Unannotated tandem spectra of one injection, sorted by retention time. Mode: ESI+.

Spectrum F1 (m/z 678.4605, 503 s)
m/z,I(rel) [%]
109.0999,6.4
141.0492,5.6
155.0673,6.9
184.0906,6.4
209.1151,6.6
267.1576,7.7
275.1557,5.3
283.2718,5.6
313.2806,6.6
337.1051,35.3
338.1069,7.7
353.3025,5.6
361.2810,8.2
365.1360,100.0
366.1389,17.8
379.2456,6.6
380.1444,5.8
407.2826,6.4
467.3825,6.6
478.3206,6.1
489.3193,9.3
581.4643,17.8
598.4849,54.6
599.4941,38.2
603.3606,6.1
603.4390,19.9
675.4739,8.5
676.4866,6.9

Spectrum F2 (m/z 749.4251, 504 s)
m/z,I(rel) [%]
115.1149,8.6
173.1547,11.8
231.1934,13.9
233.1746,10.7
239.0923,8.9
241.1978,9.2
243.1184,13.3
243.1700,14.2
244.1848,7.4
251.0237,7.7
273.1839,8.0
298.7378,10.9
299.2460,8.3
309.1269,16.3
327.7631,10.1
327.8249,10.1
356.7980,7.7
407.3590,8.9
469.3578,8.0
585.4354,10.7
629.4633,100.0
630.3060,8.0
630.4615,46.8
631.4690,8.6
645.4524,9.2
648.4761,12.4
649.4737,9.2
661.3425,7.7

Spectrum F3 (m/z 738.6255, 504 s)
m/z,I(rel) [%]
109.1020,9.2
145.1236,100.0
146.1232,27.3
151.1118,11.3
159.1318,9.2
173.1559,9.7
175.1300,17.7
193.1392,10.9
195.1476,10.5
217.1782,41.6
227.1288,9.7
230.9808,9.7
232.0880,10.5
265.1402,9.7
289.2368,19.3
290.2458,16.0
326.2357,10.5
337.1012,9.7
361.2950,17.7
434.3513,12.6
458.3572,10.5
505.4092,16.0
642.5200,25.2
643.5220,12.2
663.4392,15.6
721.5830,12.6
722.5956,11.3
733.8762,10.5

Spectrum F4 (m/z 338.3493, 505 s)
m/z,I(rel) [%]
95.0879,14.5
97.0659,12.5
109.0979,24.5
111.0860,14.5
114.0919,21.0
121.1019,32.0
123.1171,13.0
125.0955,12.5
125.1328,23.0
128.1079,23.0
135.1167,12.5
149.1372,20.5
158.1477,13.0
163.1493,23.5
170.1538,41.5
177.0987,13.5
177.1657,18.5
195.1742,15.5
198.1828,18.0
212.2012,25.5
226.2192,67.5
240.2400,20.5
241.2391,20.0
247.2392,16.0
303.3058,90.5
304.3115,24.0
321.3132,100.0
322.3207,81.5

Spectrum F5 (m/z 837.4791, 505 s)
m/z,I(rel) [%]
97.1129,17.6
111.0797,15.5
137.0986,13.5
139.1173,21.6
155.0798,14.9
183.0562,18.2
195.0587,31.1
196.0959,14.2
239.0843,15.5
267.0927,16.2
287.1434,14.2
341.2466,14.2
365.1398,21.6
401.2664,16.2
449.3016,16.9
499.2963,16.2
673.4952,14.2
717.5102,100.0
717.5974,16.2
718.5175,69.6
719.4962,22.3
735.5089,21.0
736.5200,49.4
737.5260,43.9
756.5355,17.6
788.6141,14.2
833.5661,20.3
834.5054,14.2

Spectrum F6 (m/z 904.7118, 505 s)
m/z,I(rel) [%]
127.0893,59.3
133.0846,71.8
153.0832,71.8
207.0617,71.8
221.1137,87.5
264.2668,59.3
275.1987,75.0
287.2040,62.5
293.2058,65.6
297.1854,68.7
305.1557,59.3
309.2049,71.8
341.3408,78.1
349.1964,62.5
377.3162,65.6
399.2060,62.5
415.1528,68.7
419.3318,62.5
421.3578,68.7
513.3978,65.6
546.1137,87.5
581.3491,71.8
584.6808,68.7
588.4319,68.7
823.5737,93.7
828.5370,68.7
887.6588,100.0
901.6387,96.9

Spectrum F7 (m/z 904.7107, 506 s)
m/z,I(rel) [%]
97.0991,68.6
113.1342,68.6
133.0891,57.1
166.1216,57.1
178.1107,65.7
200.8631,65.7
221.1402,85.7
224.9469,68.6
279.1541,57.1
286.1434,60.0
293.7097,91.4
315.0108,62.9
338.1170,82.9
374.8713,74.3
397.3725,57.1
427.1481,77.1
547.2290,57.1
591.3530,57.1
643.4464,57.1
799.5781,71.4
817.4540,57.1
827.1635,57.1
838.4653,88.6
887.6684,100.0
900.4600,71.4
902.0955,77.1
902.6928,82.9
903.1050,57.1

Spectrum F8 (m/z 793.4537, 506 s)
m/z,I(rel) [%]
91.0523,11.0
127.0757,10.1
219.0666,9.2
237.1401,11.0
269.2512,10.5
283.1095,9.2
309.1243,12.8
355.2484,10.1
365.1415,17.9
375.1832,9.6
377.3352,9.2
428.3118,13.8
432.2504,9.2
477.3533,13.8
485.2784,9.6
489.3476,10.5
563.3833,10.1
643.2900,10.5
673.4858,100.0
674.4827,28.9
674.8267,9.6
691.4935,19.7
692.4957,33.9
693.5087,15.6
700.4772,10.1
791.5013,13.3
791.5821,10.5
791.6874,16.1

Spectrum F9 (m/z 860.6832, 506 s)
m/z,I(rel) [%]
127.0511,59.5
133.0841,52.4
171.1433,54.8
175.0934,47.6
205.1462,59.5
253.2081,50.0
256.1940,47.6
265.1627,50.0
283.1881,54.8
361.2356,54.8
365.1395,100.0
366.1344,50.0
366.2447,66.7
386.3603,50.0
415.2943,47.6
505.3339,97.6
529.3088,50.0
532.3551,52.4
542.0600,47.6
547.3267,66.7
675.5137,54.8
779.5464,59.5
780.5430,66.7
781.4801,50.0
795.3335,52.4
843.6477,64.3
844.6346,64.3
858.6477,57.1

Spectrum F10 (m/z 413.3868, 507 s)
m/z,I(rel) [%]
95.0858,6.7
105.0688,10.9
109.1021,8.4
119.0854,8.0
125.1351,7.8
129.0703,8.4
133.1041,6.9
134.1071,7.3
145.0985,9.5
147.1152,7.1
151.1469,7.3
159.1150,38.1
161.1355,6.2
171.0080,7.6
173.1311,14.6
177.1290,9.8
177.1631,6.4
185.1312,6.6
199.1498,7.8
207.2188,7.1
231.1703,10.2
255.2114,6.6
301.1414,6.6
353.3228,9.3
395.3679,100.0
396.3694,31.9
411.3062,11.1
411.3601,29.7

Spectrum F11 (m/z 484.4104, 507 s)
m/z,I(rel) [%]
99.0454,10.7
101.0554,6.4
105.0409,6.7
110.0656,5.9
113.0587,9.4
119.0489,6.1
119.0844,5.6
129.0559,12.0
132.0909,6.1
133.1006,10.2
141.0914,6.4
142.0734,6.4
151.1138,5.6
158.1125,6.1
175.1106,17.7
176.1184,6.1
177.1307,5.9
183.0991,6.4
193.1219,61.8
207.1358,6.1
211.1322,100.0
212.1342,28.3
213.1457,6.1
351.2014,6.7
369.2299,6.1
413.2610,5.9
423.3554,6.1
469.4133,6.4

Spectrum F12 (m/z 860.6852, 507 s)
m/z,I(rel) [%]
111.0790,19.3
125.0977,24.4
133.0685,22.7
133.0904,22.7
148.1077,17.7
177.1144,34.5
199.1338,18.5
219.0606,26.9
219.1430,23.5
221.1460,21.0
228.1999,17.7
241.1987,19.3
307.2255,22.7
327.2021,18.5
349.1663,19.3
350.1812,18.5
433.2140,17.7
490.3493,36.1
607.4598,20.2
641.0024,17.7
709.4935,18.5
740.4720,18.5
843.6414,100.0
844.6631,21.0
845.6301,31.1
856.7113,18.5
857.6049,27.7
858.5731,27.7

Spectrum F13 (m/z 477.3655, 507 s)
m/z,I(rel) [%]
112.0834,81.5
121.1006,88.9
123.0778,70.4
127.1138,81.5
137.0100,81.5
144.1117,92.6
163.1496,74.1
168.8258,85.2
169.0222,70.4
177.1646,77.8
179.1789,74.1
187.1460,100.0
193.1113,88.9
235.1937,77.8
239.1558,81.5
259.2069,74.1
271.2449,74.1
297.2742,74.1
299.2762,77.8
375.3179,77.8
393.2927,81.5
410.3295,74.1
443.3853,85.2
444.3953,85.2
463.3691,74.1
470.2795,81.5
475.3743,77.8
475.4109,100.0

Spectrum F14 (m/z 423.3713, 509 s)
m/z,I(rel) [%]
95.0844,16.3
119.0863,19.1
121.1023,42.2
133.0994,19.5
137.1339,22.3
143.0873,19.1
145.1023,14.3
147.1165,18.3
173.1331,14.7
175.1474,25.9
177.1259,21.1
185.1301,14.3
189.1630,15.5
191.1802,17.1
203.1773,16.7
205.1614,27.5
217.1967,22.7
219.1759,31.1
231.1688,17.1
231.2098,14.7
241.1967,14.3
245.2235,15.5
285.2247,15.5
313.2513,23.1
327.2693,100.0
328.2683,16.3
339.2675,17.9
340.2711,19.1

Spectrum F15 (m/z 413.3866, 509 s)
m/z,I(rel) [%]
107.0886,15.5
108.0578,15.5
109.1010,26.2
117.0718,28.6
118.0742,14.3
119.0830,20.2
134.1072,14.3
139.1501,16.7
147.1131,14.9
149.1045,16.7
149.1312,17.9
158.1051,13.7
159.1107,13.7
161.1335,22.6
206.1585,14.3
213.1629,23.8
219.1809,14.3
227.1770,19.6
228.1760,15.5
231.1781,29.8
287.2678,13.7
337.3024,14.9
393.3403,14.3
395.3659,100.0
396.3701,32.7
409.3155,14.9
411.3284,18.4
411.3629,15.5

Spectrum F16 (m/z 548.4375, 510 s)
m/z,I(rel) [%]
101.0950,11.7
115.1140,10.9
117.0922,19.4
127.0735,8.2
173.1522,22.6
214.1548,22.9
231.1942,18.5
233.1733,12.5
243.1761,12.8
269.7211,30.8
277.2187,10.4
295.2261,28.6
298.7316,7.9
299.2387,8.4
309.2258,8.7
330.2352,11.7
359.2743,9.3
365.7884,10.9
405.3278,12.3
451.3689,9.3
539.5421,8.7
539.9119,100.0
540.4102,76.6
540.9135,30.5
541.4103,15.0
542.3882,36.5
542.8909,9.3
546.4785,10.1

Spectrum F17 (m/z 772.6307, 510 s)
m/z,I(rel) [%]
89.0393,22.7
93.0707,26.8
107.0495,23.7
119.0865,24.7
133.0824,23.7
147.0673,22.7
164.1467,22.7
175.1300,23.7
177.1119,36.1
186.1384,25.8
205.1235,27.9
205.1492,27.9
221.1386,24.7
247.2015,22.7
265.1621,27.9
283.1731,26.8
295.2212,24.7
321.1133,22.7
331.1486,22.7
338.1025,39.2
341.3422,42.3
397.3647,22.7
503.3026,28.9
517.2838,24.7
755.5856,100.0
756.5923,36.1
770.5555,34.0
771.0745,25.8

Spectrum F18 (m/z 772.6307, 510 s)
m/z,I(rel) [%]
133.0892,47.1
159.1368,21.6
184.1338,21.6
193.0479,23.5
208.1445,21.6
221.1393,27.4
223.1346,24.5
239.1253,23.5
273.0261,22.5
290.2309,23.5
295.2895,21.6
305.0931,21.6
309.1908,26.5
337.1057,32.3
341.1731,26.5
353.2166,22.5
365.1395,40.2
366.1421,38.2
453.2802,22.5
466.0081,22.5
469.3808,25.5
475.2947,22.5
503.2994,26.5
515.2509,29.4
755.5839,100.0
756.5926,48.0
758.5984,29.4
769.5162,29.4

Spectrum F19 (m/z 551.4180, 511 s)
m/z,I(rel) [%]
115.1131,15.1
117.0910,7.0
173.1519,23.4
189.1096,6.9
214.1543,15.1
231.1965,11.0
239.2297,6.4
269.7225,10.7
270.2157,6.9
277.2150,10.1
289.2354,12.0
295.2264,23.2
298.7414,7.0
347.2751,8.6
417.2944,6.0
445.3026,6.0
533.4582,9.1
539.9130,43.3
540.4131,45.7
540.9180,26.5
541.4092,6.2
542.3908,38.8
542.8975,17.9
543.3901,7.6
543.8952,8.9
548.4254,48.3
548.9288,100.0
549.4278,23.4

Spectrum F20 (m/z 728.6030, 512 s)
m/z,I(rel) [%]
117.0911,21.4
133.0849,34.2
167.1046,20.5
173.1624,20.5
177.1129,37.6
189.1150,18.8
192.9456,20.5
196.0233,18.8
197.1161,19.7
209.1195,18.8
221.1340,53.0
222.1407,23.1
227.1290,20.5
237.1799,22.2
249.1045,29.9
255.2370,18.8
266.1673,18.8
337.1059,70.1
338.1123,28.2
340.3325,18.8
341.2647,18.8
361.2280,18.8
459.2697,40.2
711.5642,100.0
712.5698,60.7
713.5624,26.5
726.4913,21.4
726.5805,42.7

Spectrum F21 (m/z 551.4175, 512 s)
m/z,I(rel) [%]
115.1100,25.6
171.1042,12.3
173.1179,12.6
173.1538,35.2
185.1364,15.1
193.1390,12.0
214.1549,22.2
231.1981,20.1
233.1716,23.1
243.1774,22.5
269.7182,21.3
272.1966,14.5
277.2136,14.5
295.2256,27.5
347.2823,14.8
445.3209,12.3
485.3459,16.4
539.9122,82.1
540.4117,82.7
540.9133,48.4
541.4203,18.5
541.9120,13.0
542.3892,46.6
542.8950,66.4
543.3912,12.6
548.4289,100.0
548.9238,97.2
549.4292,26.5

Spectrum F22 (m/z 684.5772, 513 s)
m/z,I(rel) [%]
125.1348,7.8
133.0851,8.5
177.1113,23.4
178.1212,6.9
187.0399,5.2
231.1225,5.6
253.2935,5.6
265.1663,7.6
303.2343,5.4
309.1831,6.1
327.1959,10.6
337.1043,8.7
338.1058,6.7
339.1096,7.8
340.1086,6.3
341.3401,7.2
365.1343,5.4
385.3658,12.6
386.3671,6.5
397.2455,7.2
415.2507,10.8
434.3319,5.4
535.4604,6.1
649.4694,6.3
667.5353,100.0
668.5378,30.4
669.5480,13.9
670.5327,5.4

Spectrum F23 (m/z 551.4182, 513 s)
m/z,I(rel) [%]
115.1121,25.4
117.0923,13.7
157.1240,14.2
173.1534,43.8
175.1355,18.3
214.1583,26.3
231.1976,21.7
243.1738,42.5
269.7239,20.4
270.2275,21.2
272.1991,17.5
273.1671,13.7
289.2345,14.6
301.7197,20.0
313.1944,14.6
330.2300,14.6
347.2749,14.6
539.9138,100.0
540.4147,57.1
540.9154,71.7
541.4150,22.1
542.3888,67.9
542.8934,37.9
543.3881,21.7
548.4233,90.0
548.9258,90.0
549.4222,72.5
549.9108,17.9

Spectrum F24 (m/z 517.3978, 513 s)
m/z,I(rel) [%]
95.0877,36.2
150.1039,34.5
153.0781,37.9
177.0865,65.5
191.0007,39.7
204.1933,37.9
205.1177,43.1
228.1278,32.8
229.1499,37.9
233.1138,63.8
237.1492,36.2
240.2116,32.8
261.1425,39.7
263.2300,37.9
308.8550,32.8
314.2982,32.8
342.2975,39.7
365.1457,43.1
379.2028,37.9
412.3416,44.8
418.9894,34.5
455.3521,39.7
467.2188,34.5
497.4209,46.6
514.3347,32.8
515.3401,41.4
515.3675,100.0
515.3979,62.1

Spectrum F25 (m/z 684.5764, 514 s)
m/z,I(rel) [%]
126.1049,14.6
127.1452,13.1
155.1812,13.6
158.1275,15.2
177.1120,20.2
209.1236,13.1
245.1357,22.7
297.3154,18.2
341.3393,16.2
342.3472,13.6
385.3643,16.2
387.4005,14.1
404.3625,14.6
407.3626,13.6
415.2551,17.7
433.3382,13.6
436.7802,13.6
439.3686,12.6
463.7787,12.6
482.2157,13.1
579.4948,12.6
644.4906,13.1
667.5323,100.0
668.5364,39.4
668.5966,15.7
681.4294,19.7
681.5455,15.2
682.4999,18.7

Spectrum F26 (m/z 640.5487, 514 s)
m/z,I(rel) [%]
108.0557,10.0
117.0872,9.6
127.0735,10.0
133.0838,9.6
153.0978,9.2
177.1119,12.0
265.1670,20.0
267.2712,10.0
272.1691,10.0
310.1913,10.0
327.2032,24.0
341.0003,9.2
341.3369,24.4
371.2287,26.0
385.2277,12.4
385.3651,42.0
386.3641,10.4
395.3694,10.0
412.7536,10.0
417.9808,10.4
429.3987,12.8
605.5035,10.8
623.5103,100.0
624.5134,73.6
625.5137,34.8
629.4421,10.4
637.4636,9.2
638.9302,9.2

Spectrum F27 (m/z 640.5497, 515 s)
m/z,I(rel) [%]
111.1174,6.8
133.0851,14.6
177.1124,14.0
183.2115,5.5
221.1419,10.3
265.1632,4.7
309.1927,6.1
327.2003,5.2
337.1177,7.6
341.3431,12.4
371.2255,15.4
385.3699,4.7
386.3825,4.0
605.4791,6.0
623.5073,100.0
624.5129,27.5
625.5193,8.3

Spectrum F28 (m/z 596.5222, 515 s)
m/z,I(rel) [%]
110.1074,4.6
117.0884,8.1
122.1027,4.6
125.0578,4.6
125.1289,5.0
133.0879,7.4
134.0911,5.7
149.1329,7.2
160.1416,4.8
177.1101,15.5
178.1135,4.8
211.1452,6.3
221.1378,14.4
227.1291,5.5
265.1678,7.9
267.1512,5.0
327.2051,12.9
341.3388,12.4
370.1554,5.2
385.3724,11.1
385.8800,5.2
405.3498,9.6
406.3443,4.8
540.0809,4.8
579.4834,100.0
580.4860,29.2
581.4864,10.3
594.4860,4.8

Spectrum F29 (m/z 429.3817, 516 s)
m/z,I(rel) [%]
91.0581,36.4
95.0883,36.4
104.0612,36.4
117.0654,36.4
130.0742,33.3
131.0898,33.3
135.0807,33.3
171.1148,33.3
173.0866,36.4
199.1564,34.8
215.1441,34.8
227.1456,33.3
231.1016,37.9
271.2017,45.4
299.2249,36.4
322.2081,39.4
328.2750,34.8
365.3209,46.9
381.8211,36.4
383.3638,57.6
391.3358,33.3
409.3507,68.1
409.4001,33.3
411.3690,95.4
415.1440,33.3
426.3860,36.4
427.3072,100.0
427.3542,68.1

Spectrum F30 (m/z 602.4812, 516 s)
m/z,I(rel) [%]
125.0600,48.9
127.0781,55.5
173.1625,48.9
177.1278,42.2
210.0708,42.2
217.0819,42.2
227.2130,51.1
239.2422,42.2
261.1081,37.8
291.2277,42.2
297.2094,48.9
314.2740,42.2
344.1930,35.5
349.2298,62.2
365.1373,100.0
365.7467,42.2
389.3364,48.9
453.3608,42.2
457.8976,46.6
458.3274,51.1
467.3741,46.6
535.0333,42.2
585.5176,42.2
599.4293,33.3
600.4720,28.9

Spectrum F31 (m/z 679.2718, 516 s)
m/z,I(rel) [%]
95.0859,5.2
135.1269,4.0
159.1368,4.2
190.0623,4.0
273.2233,4.0
337.1029,57.3
338.1042,12.9
339.9697,4.0
365.1360,100.0
365.2311,4.2
366.1431,15.7
367.1363,5.2
368.1461,4.4
444.3466,4.0
677.4855,6.9

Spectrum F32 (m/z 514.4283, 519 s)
m/z,I(rel) [%]
137.0961,74.3
139.0797,91.4
145.1015,65.7
162.1379,94.3
163.1059,54.3
171.0107,54.3
193.1241,100.0
205.1178,68.6
209.1223,54.3
243.0489,54.3
261.1151,54.3
325.2665,57.1
341.2966,80.0
371.3458,62.8
373.2908,65.7
433.3714,68.6
462.5165,60.0
472.7881,54.3
494.4298,62.8
495.3985,54.3
498.4413,54.3

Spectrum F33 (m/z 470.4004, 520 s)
m/z,I(rel) [%]
109.1019,51.1
111.1173,53.3
205.1263,42.2
210.1197,44.4
211.2134,48.9
233.0733,46.6
233.9088,48.9
315.1590,51.1
337.0977,100.0
413.3700,42.2
428.2953,46.6
450.4146,55.6
451.3771,48.9
468.2424,53.3
468.4041,42.2

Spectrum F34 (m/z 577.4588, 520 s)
m/z,I(rel) [%]
115.1133,19.1
141.1035,11.6
149.1311,12.6
151.0774,12.1
171.1118,12.1
173.1543,29.8
214.1578,13.0
231.1891,14.4
233.1708,45.6
269.7261,24.2
270.2177,12.6
272.2022,12.6
295.2266,12.1
299.2384,12.6
367.2689,12.6
428.3159,12.6
428.8015,13.0
510.8957,15.4
556.3502,16.7
568.9333,100.0
569.4322,82.3
569.9364,42.3
571.4035,14.9
571.9113,16.7
574.4231,14.9
574.4785,16.7
575.3882,14.9
575.4301,14.0

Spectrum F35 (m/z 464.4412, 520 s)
m/z,I(rel) [%]
107.0762,4.7
133.0869,4.6
151.0945,4.4
169.1928,4.1
177.1117,13.6
178.1133,5.6
195.1235,30.2
197.2221,6.0
255.2719,4.4
313.3112,5.5
341.3492,5.5
421.3500,5.3
447.4039,100.0
448.4078,33.3
449.4123,6.4
450.4060,4.9
461.3382,4.4
462.3483,4.9

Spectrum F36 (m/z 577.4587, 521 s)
m/z,I(rel) [%]
115.1104,29.0
117.0899,27.2
173.1511,30.3
175.1311,14.1
231.1958,23.4
233.1796,24.5
242.2374,10.0
255.1607,8.6
269.7195,15.2
270.2340,8.6
278.2479,8.6
289.2360,11.4
291.2173,12.4
298.7416,10.0
302.2173,10.3
310.2368,9.3
328.2613,11.4
337.1085,24.1
338.1023,10.7
365.1344,8.6
560.4954,9.0
568.9313,100.0
569.4343,97.9
569.9389,33.1
570.4359,22.7
571.4088,40.0
571.9106,29.0
572.4116,15.2

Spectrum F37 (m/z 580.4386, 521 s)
m/z,I(rel) [%]
115.1123,12.1
117.0897,16.3
173.1534,31.8
174.1580,7.5
175.1323,18.4
214.8145,6.9
231.1940,21.1
233.1750,8.2
241.1979,7.5
269.7165,11.5
272.1952,11.1
277.2240,6.3
327.7615,8.6
337.1050,8.4
347.2788,7.1
510.9136,6.7
560.5038,8.4
561.4957,6.9
568.9351,45.6
569.4378,43.3
569.9359,21.7
570.4345,8.2
571.4091,44.8
571.9111,32.8
572.4160,9.8
577.4451,74.3
577.9455,100.0
578.4499,43.7

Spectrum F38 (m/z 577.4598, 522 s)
m/z,I(rel) [%]
115.1111,25.2
117.0913,12.7
173.1545,31.0
174.1550,6.6
203.1662,6.9
214.1553,8.5
231.1974,8.0
233.1767,9.2
270.2216,8.5
298.7402,11.6
301.2253,8.0
330.2422,7.5
337.1084,8.8
357.2825,6.4
369.2591,5.2
560.4892,5.3
561.4949,5.5
568.9332,100.0
569.4346,70.8
569.9385,23.9
570.9396,5.0
571.4099,17.1
571.9141,20.7
572.4150,6.1
575.4269,7.0

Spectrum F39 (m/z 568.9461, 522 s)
m/z,I(rel) [%]
115.0741,21.7
115.1123,51.3
117.0909,53.1
173.1540,83.5
206.1356,23.5
212.1738,22.6
214.1542,51.3
231.1923,56.5
233.1736,100.0
241.2081,26.1
243.1737,43.5
268.2278,26.1
269.7202,24.3
269.7506,22.6
272.1964,62.6
279.1907,21.7
289.2374,40.0
291.2126,25.2
293.1750,22.6
298.7409,36.5
299.2425,21.7
327.7560,41.7
357.2883,23.5
387.2754,23.5
394.8044,25.2
429.2917,46.1
523.3972,30.4
548.5135,22.6

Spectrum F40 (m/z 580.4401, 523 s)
m/z,I(rel) [%]
115.1110,16.0
117.0905,14.1
173.1532,52.9
214.1544,13.8
231.1956,14.6
233.1757,10.5
243.1768,9.3
261.2093,7.1
269.7178,13.9
270.2221,13.1
272.1987,8.2
289.2354,11.3
298.7378,13.0
299.2431,6.4
327.7654,6.2
356.7772,7.5
429.2802,6.5
568.9314,47.0
569.4341,43.1
569.9368,26.6
570.4370,12.5
571.4110,26.5
571.9117,30.5
572.4168,7.6
572.9164,6.8
577.4479,100.0
577.9493,96.4
578.4509,45.9

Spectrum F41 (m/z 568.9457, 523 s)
m/z,I(rel) [%]
115.1123,100.0
117.0912,48.2
173.1541,84.9
175.1331,41.0
214.1603,22.3
231.1928,24.5
233.1708,25.9
241.1998,31.7
264.2648,23.0
269.7200,40.3
271.7167,21.6
298.7390,90.7
299.2379,32.4
301.7219,36.0
309.2221,21.6
337.7734,20.1
347.2842,43.2
356.7857,37.4
357.7937,19.4
383.3414,19.4
414.8285,23.7
488.3212,25.9
538.4330,25.2
539.4985,20.1
551.1988,19.4
560.4376,27.3
567.3881,28.1
567.4305,20.9

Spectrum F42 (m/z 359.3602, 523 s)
m/z,I(rel) [%]
105.0336,48.7
163.0755,100.0
164.0782,14.7

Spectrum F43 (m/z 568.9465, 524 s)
m/z,I(rel) [%]
115.1107,35.9
116.1198,11.1
117.0905,21.2
173.1534,100.0
174.1555,17.1
175.1360,15.2
214.1570,19.3
231.1940,41.8
233.1745,22.3
241.1993,12.8
249.2043,10.9
264.2665,12.5
269.7196,26.6
270.2209,12.0
272.1969,24.7
289.2393,22.0
298.7404,12.5
299.2392,15.8
301.2197,21.2
327.7600,23.6
328.2567,10.9
328.7635,11.1
347.2786,12.8
356.7837,16.6
357.2810,12.0
405.3260,14.1
424.3392,10.9
552.4969,20.7

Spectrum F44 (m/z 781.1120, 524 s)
m/z,I(rel) [%]
115.1116,10.3
117.0919,7.9
171.1325,7.9
173.1520,18.1
177.1158,7.3
213.1479,6.6
213.1886,8.2
231.2003,7.6
233.1665,9.4
245.1829,6.6
264.1567,7.9
269.7146,7.6
281.2441,8.8
312.2221,6.6
331.2027,7.9
338.1032,10.3
349.1625,6.6
365.1359,100.0
366.1432,9.7
367.1507,9.4
437.3413,9.1
465.3690,7.9
466.7979,7.9
773.0699,11.8
778.5341,16.9
778.6044,8.5
779.4928,10.3
779.5864,11.5

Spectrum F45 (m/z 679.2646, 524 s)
m/z,I(rel) [%]
107.0910,5.6
141.1153,4.8
193.1224,4.4
203.1690,5.2
204.1706,5.4
225.1824,5.4
259.1461,4.4
261.1100,7.6
264.2698,5.6
299.2452,4.6
318.3188,5.4
337.1041,66.2
338.1059,8.0
339.2930,4.8
341.2610,5.8
365.1356,100.0
366.1394,30.6
395.3773,5.4
442.2991,4.8
493.4531,5.6
512.8974,4.8
591.4930,5.6
592.5219,6.0
639.4831,5.0
676.4285,4.6
676.4875,4.6
676.6014,4.6
677.5285,8.9

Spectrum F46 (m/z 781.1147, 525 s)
m/z,I(rel) [%]
117.0895,13.5
150.1307,6.5
173.1535,19.1
175.1434,7.0
227.1350,7.5
251.1338,7.0
289.2291,7.5
312.2468,6.7
337.1032,15.6
347.2816,7.0
356.7865,7.5
365.1347,100.0
365.3017,7.3
366.1368,41.8
367.1508,10.8
440.3987,7.3
465.3751,8.4
521.2979,7.0
620.4113,6.7
678.8406,8.1
773.9478,7.5
777.6359,10.2
777.8245,7.5
778.0796,7.5
778.5473,11.1
779.5129,8.4
779.5502,8.1
779.5988,8.1

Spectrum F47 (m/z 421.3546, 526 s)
m/z,I(rel) [%]
90.9310,9.3
109.1020,11.6
119.0865,9.3
127.1462,31.7
133.0639,13.8
133.1032,9.7
143.0016,9.7
145.1060,9.7
149.0215,40.3
157.1031,11.6
159.1159,14.6
167.0327,28.4
174.1135,10.8
175.1492,17.5
176.1579,11.9
185.1306,10.8
195.1142,10.4
205.1568,12.3
212.1623,9.0
217.1585,100.0
218.1610,23.9
231.1747,11.9
278.2049,9.0
337.1088,14.9
338.1012,10.4
359.2093,13.4
403.3380,14.6
404.3446,11.9

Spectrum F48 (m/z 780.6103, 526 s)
m/z,I(rel) [%]
115.1126,13.0
167.1098,6.1
173.1553,14.8
175.1344,14.6
197.1133,6.4
200.8462,5.9
227.9418,5.9
231.1910,13.3
233.1727,14.3
274.2166,5.9
290.2580,6.4
328.2568,6.1
329.2338,6.1
337.1016,11.8
338.1039,7.9
365.1348,100.0
366.1349,10.0
444.3380,7.4
544.3879,6.1
729.5571,6.6
752.7174,6.1
776.5969,6.4
776.6398,6.1
777.5142,9.7
777.6346,9.2
777.9079,6.1
778.5822,7.2
778.6348,16.4

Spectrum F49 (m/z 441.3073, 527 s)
m/z,I(rel) [%]
113.0919,65.8
119.0810,52.6
121.0985,55.3
133.0983,52.6
188.1674,55.3
200.1649,50.0
205.0779,55.3
205.1864,60.6
220.0653,60.6
239.1463,42.1
264.2505,52.6
267.1348,55.3
270.2701,52.6
307.2582,73.7
355.2672,55.3
379.2804,63.1
400.2194,52.6
421.3983,50.0
423.3352,57.9
427.7812,52.6
438.2859,57.9
438.4995,39.5
439.3271,55.3
439.3563,68.4
439.5052,100.0

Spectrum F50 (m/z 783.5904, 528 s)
m/z,I(rel) [%]
117.0888,4.1
173.1536,8.6
231.1949,6.0
331.2427,4.5
337.1062,6.8
365.1357,100.0
366.1392,17.8
471.3024,7.1
780.5968,42.6
781.0928,43.6
781.5928,34.1
781.6668,4.6

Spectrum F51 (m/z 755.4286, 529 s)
m/z,I(rel) [%]
109.1041,6.6
143.0968,5.8
175.1329,5.6
232.1970,5.6
255.1673,6.1
272.1693,6.9
326.9830,5.6
332.1987,6.1
337.1037,100.0
337.1527,7.2
338.1087,21.5
339.1206,5.8
385.2319,5.6
417.2620,5.6
425.3492,5.6
441.9859,5.8
443.2700,5.6
447.2767,6.1
450.2418,6.1
463.3209,6.1
485.3560,5.8
548.7838,6.1
594.4869,6.1
704.5300,5.6
743.5596,5.6
752.2485,6.4
753.0109,5.6
753.5182,7.7

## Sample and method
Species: Homo sapiens
MS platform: maXis
Material: skin swab
Study: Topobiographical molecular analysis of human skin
